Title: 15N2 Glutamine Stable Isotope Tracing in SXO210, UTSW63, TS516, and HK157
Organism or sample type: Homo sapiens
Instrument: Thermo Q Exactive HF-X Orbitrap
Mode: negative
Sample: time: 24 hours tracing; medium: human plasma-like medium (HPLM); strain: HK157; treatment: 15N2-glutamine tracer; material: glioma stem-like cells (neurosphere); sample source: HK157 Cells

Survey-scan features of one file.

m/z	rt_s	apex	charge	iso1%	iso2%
91.030	932	2.3e5	-	-	-
156.991	932	2.2e5	-	-	-
182.964	932	2.2e5	-	-	-
214.981	932	1.8e5	-	-	-
86.025	932	1.6e5	-	-	-
82.030	932	1.6e5	-	-	-
88.004	932	1.3e5	-	-	-
96.009	932	1.2e5	-	-	-
384.921	932	1.2e5	-	-	-
92.025	932	1.1e5	-	-	-
116.959	932	1.0e5	-	-	-
97.041	932	9.9e4	-	-	-
99.020	932	9.7e4	-	-	-
107.025	932	9.0e4	-	-	-
128.010	932	8.2e4	-	-	-
138.941	932	7.5e4	-	-	-
123.056	932	7.0e4	-	-	-
148.051	932	6.3e4	-	-	-
93.018	932	6.3e4	-	-	-
137.035	932	6.2e4	-	-	-
173.957	932	5.9e4	-	-	-
107.036	932	5.4e4	-	-	-
129.055	932	5.2e4	-	-	-
196.970	932	4.9e4	-	-	-
156.998	932	4.5e4	-	-	-
96.969	933	3.2e5	-	-	-
169.001	933	3.1e5	-	-	-
283.264	933	2.5e5	-	-	-
157.123	933	2.0e5	-	-	-
128.035	933	1.9e5	-	-	-
229.048	933	1.8e5	-	-	-
329.030	933	1.8e5	-	-	-
99.006	933	1.7e5	-	-	-
168.978	933	1.4e5	-	-	-
144.975	933	8.4e4	-	-	-
102.019	933	7.4e4	-	-	-
244.982	933	7.0e4	-	-	-
156.001	933	7.0e4	-	-	-
105.046	933	6.4e4	-	-	-
122.036	933	5.8e4	-	-	-
100.040	933	5.8e4	-	-	-
176.983	933	4.7e4	-	-	-
116.035	933	4.5e4	-	-	-
168.950	934	4.5e5	-	-	-
